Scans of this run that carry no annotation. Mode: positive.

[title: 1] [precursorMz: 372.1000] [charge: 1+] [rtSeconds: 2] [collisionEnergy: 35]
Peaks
73.0472/999
91.0579/886
356.0719/732
286.0110/680
285.0109/470
269.9796/203
74.0468/183
268.9795/153
92.0571/122
74.0505/113
355.0719/106
92.0609/94
300.0633/68
61.0105/34
267.0009/32
149.0450/31
268.0005/31
75.0263/30
167.0558/28
299.0626/27
357.0696/25
304.0214/25
62.9900/24
284.0318/23
93.0367/21
199.1609/20

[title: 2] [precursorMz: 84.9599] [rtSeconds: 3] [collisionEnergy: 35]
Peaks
61.0431/999
50.0506/822
50.0439/739
80.9212/719

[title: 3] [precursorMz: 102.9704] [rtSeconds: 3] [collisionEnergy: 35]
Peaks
56.9650/999
84.9601/534
61.0926/327

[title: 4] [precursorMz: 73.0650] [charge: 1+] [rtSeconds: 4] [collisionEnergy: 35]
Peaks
55.0545/999
73.0651/397

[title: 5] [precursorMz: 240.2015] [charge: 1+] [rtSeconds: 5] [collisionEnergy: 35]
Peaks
112.9425/999
190.1006/972
59.9538/931
52.0568/914

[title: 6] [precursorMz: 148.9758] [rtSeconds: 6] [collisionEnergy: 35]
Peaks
84.9602/999
97.0080/341
56.9650/219
111.0236/182
78.9973/175
121.0080/61
68.9105/59
62.0111/59
93.1052/58
59.0156/56

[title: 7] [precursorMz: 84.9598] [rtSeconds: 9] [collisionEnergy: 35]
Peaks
56.9650/999
67.0546/992
82.1183/864

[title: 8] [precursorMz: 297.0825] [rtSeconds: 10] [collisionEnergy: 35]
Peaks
267.0002/999
283.0312/992
73.0472/868
281.0518/742
91.0577/337
225.0437/314
186.8393/131
79.0549/116
229.0022/116
87.9213/109

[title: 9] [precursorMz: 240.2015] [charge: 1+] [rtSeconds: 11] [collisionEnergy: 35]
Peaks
149.9744/999
149.9825/876
158.0952/756
150.0141/701
227.2865/687
150.0070/686
109.0886/681
109.8643/675
168.9145/646

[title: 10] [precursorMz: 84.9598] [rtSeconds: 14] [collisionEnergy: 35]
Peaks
60.6204/999
63.7399/971
69.7181/937
67.0546/932
73.7706/907
75.8726/842

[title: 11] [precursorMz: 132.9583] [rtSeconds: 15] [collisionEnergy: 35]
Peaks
73.0652/999
105.0702/99
91.0544/65
85.8592/59
61.2506/54
52.3711/54
70.8111/53

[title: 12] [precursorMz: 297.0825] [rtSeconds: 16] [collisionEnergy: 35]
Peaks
283.0317/999
281.0517/860
267.0002/855
73.0472/798
91.0577/360
225.0432/311
281.0371/129
281.8596/121
248.9919/120
263.1032/117
265.0193/113
82.9478/106
59.0345/105
132.8307/103
73.8806/101

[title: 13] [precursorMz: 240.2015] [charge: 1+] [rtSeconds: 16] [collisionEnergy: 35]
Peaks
168.9766/999
59.1303/986
112.4764/976
78.7721/960
122.2842/945
169.4113/918
67.6280/914
137.8829/881
90.7581/879
124.7624/833
133.9337/790

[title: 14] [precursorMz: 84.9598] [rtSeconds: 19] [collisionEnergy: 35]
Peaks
54.5428/999
79.1224/963
60.1593/844
67.0338/816
52.3193/779
53.7184/763
50.6676/716
82.7697/706

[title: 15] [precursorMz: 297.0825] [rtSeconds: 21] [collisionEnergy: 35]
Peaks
283.0314/999
267.0001/875
281.0518/735
73.0472/599
91.0576/387
225.0437/295
265.0204/118
151.9981/109
227.0236/104
230.1167/100
94.1085/93
80.9520/92
126.1372/90
98.0130/87
126.9085/84

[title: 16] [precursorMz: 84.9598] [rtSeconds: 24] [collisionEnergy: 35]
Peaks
56.9650/999
69.7294/993
62.3568/896
51.0970/867
53.8549/803
64.7107/798
67.3049/728

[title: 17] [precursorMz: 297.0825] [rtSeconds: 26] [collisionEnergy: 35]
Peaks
267.0004/999
283.0314/929
281.0522/872
73.0473/758
91.0577/327
225.0440/274
229.7400/107
178.9852/100

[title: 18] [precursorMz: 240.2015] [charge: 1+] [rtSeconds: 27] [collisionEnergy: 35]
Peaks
160.1365/999
135.5096/956
52.2227/954
57.3417/948
198.9616/945
63.8602/888
156.5303/872
161.9568/848
81.8408/846
56.2462/832
58.4163/807
76.4459/785

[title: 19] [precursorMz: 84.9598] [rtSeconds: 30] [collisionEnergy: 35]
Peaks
56.9651/999
67.0543/836
79.1859/726
75.1839/659

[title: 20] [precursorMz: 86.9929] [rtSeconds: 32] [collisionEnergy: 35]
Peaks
69.0701/999
86.9929/705

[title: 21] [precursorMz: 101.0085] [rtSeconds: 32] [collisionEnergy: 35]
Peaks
59.0494/999
55.0545/939
57.0702/608
70.0737/339

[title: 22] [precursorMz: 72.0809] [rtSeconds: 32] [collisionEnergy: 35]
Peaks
72.0812/999
55.0546/5

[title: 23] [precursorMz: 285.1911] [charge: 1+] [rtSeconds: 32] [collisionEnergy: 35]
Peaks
145.0351/999
163.0457/422
117.0403/283
285.1918/178
68.9826/106
127.0246/82
203.7577/58

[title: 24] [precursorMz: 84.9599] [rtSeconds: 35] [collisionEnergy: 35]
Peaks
56.9650/999
80.7755/577

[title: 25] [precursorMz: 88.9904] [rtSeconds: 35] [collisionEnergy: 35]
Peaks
72.0814/999

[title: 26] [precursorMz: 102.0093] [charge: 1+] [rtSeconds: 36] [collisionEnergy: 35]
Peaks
54.5775/999
84.7983/968
77.8617/965
65.9204/953
57.4653/939
83.9807/934

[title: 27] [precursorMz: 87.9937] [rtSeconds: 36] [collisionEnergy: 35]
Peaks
75.9443/999
69.9194/865
61.0644/856
77.0329/804
60.0188/788

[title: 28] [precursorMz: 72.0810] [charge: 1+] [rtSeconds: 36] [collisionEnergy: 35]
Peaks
72.0812/999
66.9426/8

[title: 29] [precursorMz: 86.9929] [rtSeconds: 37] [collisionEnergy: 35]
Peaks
79.8597/999
54.6146/989
64.9796/895

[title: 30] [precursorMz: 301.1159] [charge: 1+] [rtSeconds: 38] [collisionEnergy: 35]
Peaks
96.9222/999
186.9128/348
80.9481/301
72.0810/164
164.9302/123
149.9658/84
283.9824/82
149.9752/82
163.8720/81
149.9943/80
150.0043/75
244.0617/74

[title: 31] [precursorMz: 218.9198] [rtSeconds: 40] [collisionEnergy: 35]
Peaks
82.9454/999
90.9771/187
80.9483/34

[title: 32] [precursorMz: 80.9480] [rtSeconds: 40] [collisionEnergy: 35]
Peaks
80.9483/999
51.8758/29
70.5129/27
77.1913/26

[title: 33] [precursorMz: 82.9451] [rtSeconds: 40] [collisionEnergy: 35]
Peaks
82.9453/999
59.5686/94
53.4764/83
74.7926/82
56.9936/80

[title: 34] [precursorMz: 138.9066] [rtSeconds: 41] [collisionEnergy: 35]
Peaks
80.9484/999
69.0339/54

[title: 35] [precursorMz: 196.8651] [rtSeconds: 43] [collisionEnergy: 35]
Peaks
80.9483/999

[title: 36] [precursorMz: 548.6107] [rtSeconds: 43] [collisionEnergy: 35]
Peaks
80.9483/999
214.0067/646
82.9452/511
164.9307/388
256.8225/348
196.8658/303
149.9930/260
512.1074/252
149.9754/222
149.9652/207
84.0498/206
194.2477/206
231.9733/206
164.0128/202
150.0033/179

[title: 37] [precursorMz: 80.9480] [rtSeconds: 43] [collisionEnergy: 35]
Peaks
79.0545/999
80.9482/594
56.0510/285
65.0690/263

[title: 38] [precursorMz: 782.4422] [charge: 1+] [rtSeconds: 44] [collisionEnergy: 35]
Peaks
560.3123/999
214.0064/862
308.6800/771
164.2064/766
649.0288/743
514.0250/719
421.2045/705
324.0709/704
422.3016/698
69.8821/679
145.0480/676
94.8949/668
198.8652/614

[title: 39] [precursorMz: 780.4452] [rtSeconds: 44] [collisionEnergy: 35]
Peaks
633.0114/999
670.8727/701
214.0069/666
154.9236/651
153.8974/642
104.0445/596
307.7100/572
56.0421/561
208.8663/550
429.7729/527
91.1230/526
78.9185/501

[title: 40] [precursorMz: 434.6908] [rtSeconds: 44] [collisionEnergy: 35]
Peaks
148.0608/999
214.0067/759
164.9308/376
80.9482/355
84.0447/338
130.0499/312
153.0504/309
95.9959/281
90.0114/267
54.9827/258

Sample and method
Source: Vibrio cholerae
MS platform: Thermo Fusion Orbitrap
Sample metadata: material: bacterial cells; method: rp pos; strain: N16961 background; sample source: Bacterial origin; factor: mutanat
Project: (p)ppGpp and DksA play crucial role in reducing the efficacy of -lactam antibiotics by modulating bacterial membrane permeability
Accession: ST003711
